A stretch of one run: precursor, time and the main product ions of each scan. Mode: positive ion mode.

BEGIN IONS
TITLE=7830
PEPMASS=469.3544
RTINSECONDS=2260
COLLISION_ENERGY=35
339.061 11
353.007 8
353.900 7
355.039 24
378.987 17
388.989 13
412.223 8
423.029 21
424.844 100
425.998 62
428.020 34
438.138 8
446.066 14
451.109 37
452.186 27
452.996 80
453.988 50
459.838 10
END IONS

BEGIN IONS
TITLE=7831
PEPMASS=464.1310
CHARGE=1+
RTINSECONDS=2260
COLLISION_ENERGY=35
193.200 18
207.092 20
208.038 18
209.098 38
271.973 17
280.289 13
377.275 14
388.836 19
409.087 17
417.809 15
422.319 14
423.063 87
428.328 22
445.685 100
446.319 84
447.780 15
448.753 47
456.356 13
END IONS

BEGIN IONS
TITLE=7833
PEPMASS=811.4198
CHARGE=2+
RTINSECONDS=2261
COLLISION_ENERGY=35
666.200 16
680.064 51
681.085 9
722.635 10
727.726 4
736.563 100
737.539 23
788.111 16
789.020 5
793.203 4
794.077 6
801.749 6
1065.513 8
1164.559 15
1165.554 10
1166.663 4
1221.609 6
1222.583 5
END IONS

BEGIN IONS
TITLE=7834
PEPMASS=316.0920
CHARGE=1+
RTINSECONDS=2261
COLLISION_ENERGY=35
147.178 8
183.105 6
214.157 7
221.977 5
242.216 7
246.193 6
250.076 6
261.014 35
270.258 24
273.102 8
275.207 7
279.082 14
283.121 6
288.071 23
291.046 6
294.096 5
298.303 100
300.987 6
END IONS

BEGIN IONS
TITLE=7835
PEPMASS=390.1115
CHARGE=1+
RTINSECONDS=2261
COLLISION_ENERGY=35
164.126 17
205.759 14
251.144 20
265.134 17
308.047 79
318.997 15
322.080 41
346.372 21
348.213 13
349.141 22
362.105 29
371.300 81
372.282 100
374.137 25
375.158 31
376.017 24
380.446 22
386.926 13
END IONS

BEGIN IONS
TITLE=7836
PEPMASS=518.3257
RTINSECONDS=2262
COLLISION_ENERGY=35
184.090 32
500.283 100
501.944 7
502.970 14
END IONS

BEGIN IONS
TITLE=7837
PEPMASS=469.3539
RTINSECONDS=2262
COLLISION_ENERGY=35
331.749 10
353.123 12
354.059 8
355.092 20
371.416 11
374.739 14
378.903 18
382.063 8
395.134 9
424.969 100
425.868 66
427.466 14
428.082 36
451.121 62
452.982 88
453.986 51
454.923 8
459.712 14
END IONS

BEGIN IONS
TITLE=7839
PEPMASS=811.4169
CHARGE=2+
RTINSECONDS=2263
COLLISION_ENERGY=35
666.060 12
680.076 43
680.863 6
722.609 12
736.583 100
737.484 19
788.082 18
789.084 4
793.149 7
802.019 6
994.477 4
1065.507 7
1066.494 4
1164.531 17
1165.544 9
1166.539 4
1221.586 6
1222.470 4
END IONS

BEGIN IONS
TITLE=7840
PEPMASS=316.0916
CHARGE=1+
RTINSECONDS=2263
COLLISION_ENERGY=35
145.114 15
162.052 20
211.086 11
226.871 19
245.122 18
257.227 16
261.065 100
264.775 59
269.248 39
272.992 79
275.209 20
279.296 32
280.290 62
283.297 13
287.712 15
292.836 16
306.870 47
307.818 62
END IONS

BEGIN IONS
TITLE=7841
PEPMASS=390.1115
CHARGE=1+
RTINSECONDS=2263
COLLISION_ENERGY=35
165.130 14
257.112 13
263.884 12
291.333 22
298.307 17
308.106 79
309.114 14
319.889 13
321.957 40
333.055 22
343.173 22
344.181 30
346.213 23
349.049 23
358.722 17
366.977 13
371.250 19
372.283 100
END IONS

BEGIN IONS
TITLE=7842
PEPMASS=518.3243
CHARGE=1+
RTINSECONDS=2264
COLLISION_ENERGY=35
184.140 32
295.022 3
500.336 100
502.082 9
503.018 11
503.966 3
END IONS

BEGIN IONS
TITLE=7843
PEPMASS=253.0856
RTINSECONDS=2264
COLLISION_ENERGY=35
77.010 3
129.162 22
151.140 100
183.136 4
185.213 3
197.105 9
208.976 2
211.044 2
212.046 6
225.095 8
226.231 2
238.206 13
239.109 2
250.798 3
END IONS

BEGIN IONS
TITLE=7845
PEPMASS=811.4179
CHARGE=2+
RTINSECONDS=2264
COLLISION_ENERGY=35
665.775 9
666.540 14
680.096 89
681.036 11
722.557 19
723.459 7
736.356 100
737.093 89
737.886 9
787.907 21
788.576 21
793.116 11
801.679 9
994.460 7
1065.467 12
1164.562 29
1165.543 16
1221.588 10
END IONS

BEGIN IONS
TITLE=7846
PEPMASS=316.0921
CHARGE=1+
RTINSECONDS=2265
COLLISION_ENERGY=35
132.861 12
134.158 18
169.220 13
172.064 11
201.065 17
238.142 15
240.148 12
241.196 11
250.154 14
254.881 39
261.120 100
272.973 66
274.249 21
279.044 48
286.132 32
288.102 69
299.194 18
307.382 19
END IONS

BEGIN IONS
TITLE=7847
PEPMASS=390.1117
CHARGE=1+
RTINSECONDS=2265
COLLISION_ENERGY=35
164.060 11
165.075 15
278.965 11
308.034 100
327.667 11
332.060 12
332.767 12
335.873 16
344.274 47
349.100 10
359.356 15
361.713 18
368.238 16
371.358 36
372.299 53
374.973 24
375.955 24
380.384 15
END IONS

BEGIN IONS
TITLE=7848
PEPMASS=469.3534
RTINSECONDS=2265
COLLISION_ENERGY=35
302.274 8
330.995 10
355.199 21
356.052 8
359.022 9
374.800 14
389.113 9
423.078 12
424.865 92
425.954 89
428.225 38
431.243 14
433.981 13
451.331 58
453.005 100
453.994 56
454.856 16
459.738 7
END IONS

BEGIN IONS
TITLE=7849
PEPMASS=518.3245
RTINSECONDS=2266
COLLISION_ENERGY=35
184.150 32
294.964 3
500.317 100
501.984 13
502.995 23
END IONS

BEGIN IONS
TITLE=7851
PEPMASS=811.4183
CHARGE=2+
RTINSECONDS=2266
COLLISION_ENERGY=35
666.087 19
680.032 77
681.034 15
722.705 18
728.013 6
736.372 100
737.038 72
737.990 7
788.118 30
789.005 9
793.626 16
801.725 10
994.448 7
1065.428 11
1066.490 8
1164.515 27
1165.533 19
1221.538 9
END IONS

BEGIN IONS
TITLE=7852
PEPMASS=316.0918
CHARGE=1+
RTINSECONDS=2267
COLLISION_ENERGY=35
221.967 12
246.165 9
250.213 22
260.922 37
262.232 14
268.947 10
272.930 43
274.106 12
274.887 10
280.294 22
289.102 18
297.224 31
298.176 100
298.931 10
301.133 10
304.320 9
307.077 13
307.734 11
END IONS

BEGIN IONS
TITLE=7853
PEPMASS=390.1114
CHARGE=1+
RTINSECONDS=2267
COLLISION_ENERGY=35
164.210 14
165.045 18
211.194 8
245.186 11
297.997 10
299.192 7
308.018 100
321.816 7
331.065 11
333.303 10
343.855 36
345.779 27
362.046 9
371.339 9
372.152 84
374.897 26
375.886 8
381.172 64
END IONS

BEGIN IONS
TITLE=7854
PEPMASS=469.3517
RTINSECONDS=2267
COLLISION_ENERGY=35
226.281 6
353.372 5
355.215 34
368.296 5
374.740 7
389.189 7
399.301 7
423.115 6
424.948 75
426.091 55
428.008 18
433.304 15
445.270 8
451.148 32
452.883 100
453.958 52
455.263 9
460.016 20
END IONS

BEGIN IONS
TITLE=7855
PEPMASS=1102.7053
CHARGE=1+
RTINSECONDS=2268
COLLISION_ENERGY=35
339.105 7
485.447 13
486.276 12
504.182 5
505.224 5
607.242 6
608.297 9
647.245 24
648.307 27
665.293 82
666.331 100
746.544 6
892.504 14
893.383 7
971.581 9
1044.360 26
1083.723 7
1084.656 45
END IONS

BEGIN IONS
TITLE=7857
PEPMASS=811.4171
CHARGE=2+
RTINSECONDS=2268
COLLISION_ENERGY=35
666.080 13
680.100 47
681.039 12
722.625 13
727.736 5
736.571 100
737.495 19
787.905 10
788.674 14
793.355 8
801.796 8
1065.437 7
1066.441 4
1164.521 14
1165.492 11
1166.594 4
1221.565 7
1222.635 5
END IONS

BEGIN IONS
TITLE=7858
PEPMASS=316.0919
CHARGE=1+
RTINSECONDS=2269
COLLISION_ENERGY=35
115.962 11
172.207 10
250.236 26
258.083 26
260.930 100
269.987 10
271.085 12
272.847 38
274.251 25
275.075 36
279.215 14
280.263 20
288.146 15
292.921 27
297.703 80
301.298 10
302.120 11
306.686 12
END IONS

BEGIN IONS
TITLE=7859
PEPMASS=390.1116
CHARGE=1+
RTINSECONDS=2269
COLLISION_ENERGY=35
164.203 14
165.164 10
278.690 15
280.086 12
307.966 100
318.033 10
325.877 15
329.263 16
334.094 14
343.080 16
344.142 15
346.223 15
348.920 11
361.783 10
368.055 11
371.409 15
372.151 38
376.034 13
END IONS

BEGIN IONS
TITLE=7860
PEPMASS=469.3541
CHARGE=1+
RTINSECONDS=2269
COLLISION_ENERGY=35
216.032 6
325.216 6
353.226 9
355.090 16
357.073 9
378.936 12
382.677 9
409.367 8
424.888 80
425.966 42
428.122 17
437.030 13
441.866 7
451.284 27
452.982 100
453.944 59
454.977 12
460.688 7
END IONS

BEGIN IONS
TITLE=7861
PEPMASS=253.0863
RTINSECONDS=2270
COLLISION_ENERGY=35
103.140 3
127.112 3
130.148 3
141.142 5
151.100 100
152.187 8
195.230 3
197.168 6
207.224 7
208.204 3
212.182 11
217.237 7
225.194 18
235.084 11
238.125 18
239.267 3
243.766 8
244.887 7
END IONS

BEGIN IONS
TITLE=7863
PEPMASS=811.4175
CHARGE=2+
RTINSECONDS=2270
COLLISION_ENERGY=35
666.066 13
680.090 50
681.022 9
722.766 13
727.651 4
736.612 100
737.460 18
788.088 19
788.935 4
793.144 8
794.017 4
801.869 6
1065.452 7
1066.518 5
1164.581 16
1165.577 12
1221.606 7
1222.626 4
END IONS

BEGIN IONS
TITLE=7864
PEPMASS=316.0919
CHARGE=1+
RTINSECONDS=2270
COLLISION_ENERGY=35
151.070 16
212.222 19
242.256 29
250.232 21
255.236 17
259.050 15
260.960 100
272.923 47
274.038 26
275.028 51
280.239 26
294.843 20
295.770 21
297.211 32
298.277 79
299.340 18
301.187 18
307.010 18
END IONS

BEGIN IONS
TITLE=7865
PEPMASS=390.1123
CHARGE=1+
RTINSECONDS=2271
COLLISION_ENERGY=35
214.267 10
272.007 8
307.898 100
321.804 20
344.116 32
346.050 7
347.109 30
349.063 14
354.083 6
358.073 7
361.262 9
372.411 37
373.186 9
375.063 14
375.992 15
380.917 27
383.003 9
386.880 9
END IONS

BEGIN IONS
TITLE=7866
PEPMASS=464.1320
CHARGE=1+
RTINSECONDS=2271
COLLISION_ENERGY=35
195.208 15
209.079 25
210.098 14
282.248 12
323.273 19
327.319 17
364.710 15
371.102 14
372.192 14
407.850 15
417.893 21
418.737 16
422.968 76
440.285 12
441.225 38
443.447 13
446.243 100
448.537 20
END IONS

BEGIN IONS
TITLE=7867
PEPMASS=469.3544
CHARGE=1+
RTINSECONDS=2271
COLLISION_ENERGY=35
321.350 7
353.109 15
355.218 13
356.442 16
362.944 8
375.020 8
378.851 10
422.988 10
424.931 100
425.938 47
428.099 22
437.031 11
441.366 10
451.061 33
452.509 56
453.183 78
453.994 65
455.032 10
END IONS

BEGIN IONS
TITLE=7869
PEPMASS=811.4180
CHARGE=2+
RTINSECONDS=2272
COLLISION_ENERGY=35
666.053 18
679.786 35
680.571 44
722.677 22
736.432 100
737.056 100
788.119 29
789.053 7
793.559 13
801.769 11
994.457 8
1065.528 10
1066.574 7
1164.588 29
1165.585 17
1166.654 7
1221.570 10
1222.500 7
END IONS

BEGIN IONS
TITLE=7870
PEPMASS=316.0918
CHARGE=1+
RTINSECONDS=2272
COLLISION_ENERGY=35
148.189 8
188.228 11
242.222 12
245.265 8
255.322 14
261.091 65
265.023 9
270.033 12
271.868 12
273.147 28
279.338 15
280.297 32
284.178 10
288.130 9
298.329 100
299.242 8
300.280 12
308.370 9
END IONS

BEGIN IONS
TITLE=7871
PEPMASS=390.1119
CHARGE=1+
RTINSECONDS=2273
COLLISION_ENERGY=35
165.067 6
291.729 6
297.958 23
307.923 100
316.954 6
322.134 24
333.351 16
343.138 9
343.993 22
348.818 10
358.212 6
371.309 18
372.215 39
373.258 7
375.172 8
375.863 10
380.878 25
382.350 7
END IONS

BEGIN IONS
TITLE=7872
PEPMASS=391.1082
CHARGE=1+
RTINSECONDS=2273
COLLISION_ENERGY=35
149.140 26
264.826 23
278.199 20
306.309 30
308.138 25
309.013 17
319.243 17
338.915 20
341.323 16
345.223 34
346.232 21
363.282 29
366.137 23
370.915 27
372.374 77
373.305 90
375.070 28
376.027 100
END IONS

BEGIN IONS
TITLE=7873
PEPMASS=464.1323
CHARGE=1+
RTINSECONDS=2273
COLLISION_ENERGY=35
195.061 15
210.930 13
287.302 15
296.946 18
333.272 28
365.331 21
367.054 16
372.175 16
409.310 14
418.036 30
418.804 22
422.890 63
424.810 29
428.335 17
438.712 15
440.503 31
446.276 100
456.507 18
END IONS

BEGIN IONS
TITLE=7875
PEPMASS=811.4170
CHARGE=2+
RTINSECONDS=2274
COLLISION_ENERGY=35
665.743 6
666.447 9
680.105 46
680.979 9
722.453 6
723.125 5
727.735 4
736.592 100
737.458 19
788.162 16
788.998 5
793.598 5
1065.492 7
1164.506 13
1165.585 9
1166.592 4
1221.594 5
1222.582 5
END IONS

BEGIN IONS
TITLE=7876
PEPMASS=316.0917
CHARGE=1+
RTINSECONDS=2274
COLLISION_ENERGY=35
146.165 10
188.206 6
250.154 11
255.231 6
261.011 73
262.739 9
270.245 4
271.211 4
272.225 11
274.220 8
275.068 18
279.050 8
287.798 24
292.304 13
293.346 10
297.067 13
298.341 100
299.058 5
END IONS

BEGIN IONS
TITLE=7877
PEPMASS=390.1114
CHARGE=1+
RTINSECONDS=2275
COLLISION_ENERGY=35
265.272 9
303.055 13
308.076 100
316.195 17
322.038 10
335.077 10
343.268 12
344.168 19
345.136 10
346.684 13
348.432 12
349.386 30
362.220 13
363.192 10
375.085 33
375.999 10
381.303 17
382.700 16
END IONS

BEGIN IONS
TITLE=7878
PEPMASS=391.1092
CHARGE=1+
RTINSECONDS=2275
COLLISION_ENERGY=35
149.002 28
164.190 34
264.241 32
309.136 60
311.386 22
332.924 40
334.122 27
345.102 26
349.295 23
349.943 37
353.146 28
358.806 34
363.418 29
372.289 65
373.348 100
374.967 94
375.970 53
387.050 21
END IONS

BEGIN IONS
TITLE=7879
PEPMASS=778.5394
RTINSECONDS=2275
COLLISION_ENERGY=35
281.893 60
398.369 20
500.466 70
518.328 77
560.310 20
582.737 27
631.807 51
632.862 39
652.778 22
696.770 42
715.940 45
731.956 26
738.175 36
745.650 22
754.906 18
760.349 100
761.401 51
762.976 48
END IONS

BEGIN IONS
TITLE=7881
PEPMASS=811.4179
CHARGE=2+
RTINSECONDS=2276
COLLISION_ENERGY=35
666.077 12
680.096 46
681.003 10
722.413 9
723.130 7
727.735 4
736.552 100
737.522 19
788.104 18
793.227 7
801.690 7
994.419 4
1065.444 8
1066.547 4
1164.486 15
1165.486 12
1221.568 6
1222.608 4
END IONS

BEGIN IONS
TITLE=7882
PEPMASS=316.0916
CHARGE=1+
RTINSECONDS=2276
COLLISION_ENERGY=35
152.098 15
203.037 18
245.910 10
248.204 10
251.773 11
261.054 81
270.179 10
273.005 59
274.011 15
279.091 13
280.236 42
286.145 11
287.217 33
288.115 19
293.271 16
298.259 100
301.309 15
302.074 14
END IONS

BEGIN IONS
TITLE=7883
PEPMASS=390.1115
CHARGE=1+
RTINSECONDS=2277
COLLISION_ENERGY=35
164.117 21
256.151 9
295.323 10
298.035 9
308.069 100
316.867 11
322.156 32
339.789 9
344.199 20
348.913 13
353.043 10
361.671 14
363.088 17
366.700 11
371.149 15
372.330 75
375.091 12
375.994 14
END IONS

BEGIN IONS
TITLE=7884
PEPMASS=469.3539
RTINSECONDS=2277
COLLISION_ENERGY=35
207.023 6
331.922 6
334.342 6
353.198 16
355.132 15
378.973 16
387.659 7
409.226 6
422.969 8
424.870 100
425.886 54
428.094 18
437.845 11
451.019 32
452.929 77
453.918 37
454.785 15
459.840 10
END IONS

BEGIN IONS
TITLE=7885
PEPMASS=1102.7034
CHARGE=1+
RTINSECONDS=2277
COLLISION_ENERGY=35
339.100 8
357.125 5
485.196 17
486.182 19
607.238 11
608.379 6
647.295 28
648.377 15
665.255 100
666.243 84
891.336 6
892.405 9
893.455 7
971.504 5
1043.864 12
1044.587 19
1083.781 20
1084.716 38
END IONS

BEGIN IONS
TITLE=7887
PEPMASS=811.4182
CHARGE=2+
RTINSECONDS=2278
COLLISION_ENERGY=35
666.102 14
680.044 50
680.928 13
722.363 7
723.047 8
727.688 6
736.567 100
737.476 19
788.126 19
792.988 5
793.669 6
802.106 5
994.442 4
1065.534 9
1066.536 4
1164.553 16
1165.561 10
1221.526 6
END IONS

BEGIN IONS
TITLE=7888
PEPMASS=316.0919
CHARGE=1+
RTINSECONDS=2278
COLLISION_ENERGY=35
133.040 9
145.073 8
148.156 8
187.152 8
194.926 10
203.202 8
242.234 22
250.260 8
251.280 10
261.050 76
270.153 12
272.988 38
275.126 9
280.353 16
286.294 12
288.313 9
298.160 100
308.082 15
END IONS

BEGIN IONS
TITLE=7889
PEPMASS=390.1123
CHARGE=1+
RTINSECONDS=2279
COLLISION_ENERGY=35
164.126 8
195.117 7
296.987 14
298.096 10
307.936 100
331.371 8
333.098 7
335.191 10
343.315 11
344.314 17
346.211 10
354.372 18
362.081 7
369.112 14
372.016 60
374.830 32
376.079 21
380.654 16
END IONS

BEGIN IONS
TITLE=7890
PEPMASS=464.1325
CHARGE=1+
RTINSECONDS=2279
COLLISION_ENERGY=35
195.003 19
196.220 31
209.147 34
225.152 15
288.124 19
328.388 18
372.007 33
391.262 16
399.219 18
399.980 19
403.301 24
423.418 16
432.193 18
440.952 45
445.677 100
446.335 69
449.057 25
454.738 37
END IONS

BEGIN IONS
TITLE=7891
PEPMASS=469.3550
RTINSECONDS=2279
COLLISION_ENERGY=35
353.197 13
354.957 34
375.006 8
378.287 8
379.062 12
413.739 9
423.115 9
424.947 91
426.017 71
428.028 50
445.955 8
448.892 7
451.164 55
452.366 18
453.047 100
454.023 79
455.230 9
461.189 9
END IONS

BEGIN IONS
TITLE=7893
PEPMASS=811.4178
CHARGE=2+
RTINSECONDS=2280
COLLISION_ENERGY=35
666.060 16
680.074 44
681.000 11
722.598 13
723.517 4
727.735 4
736.592 100
737.470 18
788.145 19
789.079 5
793.634 10
801.996 6
1065.467 7
1066.509 5
1164.549 17
1165.578 11
1221.613 6
1222.551 4
END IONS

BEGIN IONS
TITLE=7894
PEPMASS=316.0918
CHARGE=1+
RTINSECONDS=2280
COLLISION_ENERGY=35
95.103 17
133.144 32
221.998 13
223.079 14
237.136 21
242.174 17
250.117 25
259.116 28
261.072 76
271.256 17
273.128 50
274.286 32
280.318 50
288.069 22
292.744 26
297.307 49
298.170 100
308.173 26
END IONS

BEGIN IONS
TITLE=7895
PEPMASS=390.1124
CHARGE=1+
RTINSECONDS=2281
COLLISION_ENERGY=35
165.149 8
192.151 10
263.160 10
308.067 100
322.224 31
333.864 11
343.207 22
344.140 18
346.248 13
360.079 11
361.148 13
362.114 14
371.164 18
372.394 40
374.178 8
375.140 22
381.089 9
386.954 11
END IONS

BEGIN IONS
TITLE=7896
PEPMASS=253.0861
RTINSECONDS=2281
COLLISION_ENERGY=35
107.123 4
129.030 9
132.941 3
147.023 2
151.085 100
167.212 3
182.172 5
194.788 3
207.062 3
208.078 3
211.265 2
212.011 3
216.895 2
225.125 11
237.084 3
238.114 18
239.151 9
244.858 7
END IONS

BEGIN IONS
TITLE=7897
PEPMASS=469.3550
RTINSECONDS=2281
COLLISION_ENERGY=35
326.860 8
337.331 6
355.222 28
357.347 6
378.847 7
411.259 5
423.087 17
425.014 100
426.026 66
427.340 6
428.155 32
432.200 9
440.651 5
445.394 9
451.192 47
452.928 88
453.911 50
460.112 15
END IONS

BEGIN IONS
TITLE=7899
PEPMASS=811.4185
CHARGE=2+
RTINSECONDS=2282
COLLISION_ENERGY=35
666.094 18
680.135 75
681.032 18
722.434 17
723.248 10
736.342 78
737.039 100
738.003 6
787.873 13
788.660 17
793.229 12
794.060 6
801.810 9
1065.423 11
1164.500 22
1165.496 18
1221.565 8
1222.608 7
END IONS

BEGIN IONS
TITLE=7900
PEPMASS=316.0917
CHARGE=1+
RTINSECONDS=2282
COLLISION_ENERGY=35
134.142 5
175.185 10
232.293 5
235.203 4
237.190 8
242.237 8
256.270 8
258.223 5
261.027 56
273.092 33
273.856 6
275.112 7
279.002 9
280.286 19
287.945 19
297.111 11
298.325 100
306.927 7
END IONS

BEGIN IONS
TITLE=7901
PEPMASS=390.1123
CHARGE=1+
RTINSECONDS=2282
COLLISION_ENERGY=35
163.987 21
246.158 7
300.202 13
308.053 100
321.962 14
325.979 7
334.004 18
342.843 13
344.080 11
345.035 8
353.806 13
362.050 15
367.798 10
371.368 11
372.431 33
374.876 20
376.037 22
380.765 11
END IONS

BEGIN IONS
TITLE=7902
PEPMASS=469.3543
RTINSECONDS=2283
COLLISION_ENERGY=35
331.224 8
355.162 26
370.975 7
371.941 15
382.202 10
415.185 15
422.505 10
423.172 10
425.014 76
426.055 43
427.515 11
428.297 35
436.871 10
451.167 32
452.241 26
452.983 100
453.900 56
460.983 10
END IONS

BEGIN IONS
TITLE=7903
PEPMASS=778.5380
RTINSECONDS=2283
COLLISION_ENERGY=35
445.005 30
471.166 32
500.197 69
502.981 32
518.448 100
595.550 24
631.309 19
633.477 18
648.085 19
663.847 23
704.424 19
731.477 32
732.093 21
738.179 35
754.861 32
759.632 43
760.574 35
761.715 42
END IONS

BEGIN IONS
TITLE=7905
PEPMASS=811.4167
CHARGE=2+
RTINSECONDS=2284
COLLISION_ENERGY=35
666.011 11
680.091 45
681.091 7
722.626 12
736.576 100
737.494 18
788.156 18
789.082 3
793.217 6
794.034 5
801.630 6
994.473 5
1065.516 6
1066.493 4
1164.566 15
1165.557 10
1221.490 6
1222.570 4
END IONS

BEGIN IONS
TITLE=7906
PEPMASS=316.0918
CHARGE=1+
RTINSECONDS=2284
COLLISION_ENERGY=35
121.097 9
133.021 15
134.849 10
168.827 8
191.083 18
250.260 11
260.955 100
268.304 17
270.231 13
272.199 18
272.991 9
274.173 21
274.892 24
279.074 14
286.944 10
288.041 26
295.185 16
308.941 9
END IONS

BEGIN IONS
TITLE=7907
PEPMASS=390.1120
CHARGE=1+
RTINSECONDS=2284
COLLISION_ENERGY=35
164.048 12
165.098 23
255.215 16
270.135 26
291.117 14
308.053 100
316.293 13
331.183 13
342.863 25
343.981 20
349.026 17
360.074 24
362.155 17
363.102 23
371.348 28
372.261 45
375.970 13
378.942 21
END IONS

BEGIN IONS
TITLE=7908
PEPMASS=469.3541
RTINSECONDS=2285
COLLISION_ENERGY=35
354.982 24
375.226 6
377.790 8
379.210 6
399.440 7
409.318 11
415.219 10
423.240 18
424.949 83
426.002 34
427.127 7
428.058 34
436.991 8
437.969 6
451.168 30
452.941 100
453.914 47
454.930 19
END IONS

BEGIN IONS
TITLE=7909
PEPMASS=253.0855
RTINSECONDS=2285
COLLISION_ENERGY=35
105.001 3
129.084 5
151.082 100
152.104 7
167.030 6
169.155 2
179.181 7
185.192 3
207.203 2
211.074 2
212.046 2
225.212 20
234.182 3
235.154 5
237.004 4
238.070 17
239.182 2
END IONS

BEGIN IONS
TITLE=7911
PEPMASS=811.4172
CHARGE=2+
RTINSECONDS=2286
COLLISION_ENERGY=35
666.052 19
680.065 77
681.067 17
722.677 13
723.424 7
727.694 6
736.286 77
737.019 100
787.794 13
788.437 14
793.279 14
794.048 6
801.840 7
1065.422 12
1066.595 6
1164.528 24
1165.563 15
1221.568 10
END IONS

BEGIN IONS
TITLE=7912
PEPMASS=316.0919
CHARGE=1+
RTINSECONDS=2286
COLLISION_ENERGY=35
133.033 20
135.146 17
177.904 16
235.970 12
242.282 23
250.057 25
261.080 100
270.065 17
272.928 19
274.942 18
278.938 12
280.145 44
287.876 25
294.267 12
297.267 44
299.802 20
307.336 27
308.278 39
END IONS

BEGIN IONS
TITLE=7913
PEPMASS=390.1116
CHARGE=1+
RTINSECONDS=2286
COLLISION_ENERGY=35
304.877 15
307.928 100
317.996 12
321.945 24
334.195 20
343.322 19
344.224 21
345.938 21
348.098 13
348.893 33
354.114 18
357.105 12
361.235 13
362.130 27
371.302 33
372.350 16
374.902 14
375.890 21
END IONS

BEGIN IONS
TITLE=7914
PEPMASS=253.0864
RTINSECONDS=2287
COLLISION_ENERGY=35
129.071 8
151.029 100
152.005 9
155.113 2
167.186 5
179.230 3
181.153 2
182.196 3
185.063 3
189.194 3
199.108 2
207.065 3
225.099 19
235.280 6
238.137 10
239.002 5
243.783 11
245.746 3
END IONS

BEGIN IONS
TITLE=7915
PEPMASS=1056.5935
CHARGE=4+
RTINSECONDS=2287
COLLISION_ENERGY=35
803.395 21
852.870 20
868.774 18
889.464 14
967.907 22
1005.763 18
1023.882 31
1193.814 54
1194.850 30
1215.090 18
1234.227 16
1238.938 61
1258.926 39
1271.728 84
1343.880 100
1422.418 22
1458.489 17
1506.521 27
END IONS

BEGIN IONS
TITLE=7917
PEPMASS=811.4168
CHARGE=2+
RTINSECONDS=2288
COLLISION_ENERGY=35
665.812 6
666.636 6
680.080 45
680.892 7
722.413 7
723.144 6
727.672 4
736.604 100
737.569 14
788.070 17
789.027 4
793.093 7
801.704 4
1065.495 6
1164.494 15
1165.448 8
1221.535 6
1222.545 5
END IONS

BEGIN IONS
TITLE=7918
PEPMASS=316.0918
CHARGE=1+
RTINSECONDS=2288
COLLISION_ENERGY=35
134.141 15
154.157 14
161.164 13
250.125 19
255.185 23
260.304 20
261.089 55
270.128 37
273.130 42
274.209 33
275.890 15
283.258 15
288.264 13
290.940 21
294.013 27
297.250 23
298.226 100
308.276 38
END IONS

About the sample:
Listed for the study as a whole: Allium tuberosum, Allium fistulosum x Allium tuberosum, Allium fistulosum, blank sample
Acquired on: LTQ-FT (Thermo Fisher Scientific)
This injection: organism: Allium fistulosum; cultivar: Nissatonegi; tissue: leaf
Data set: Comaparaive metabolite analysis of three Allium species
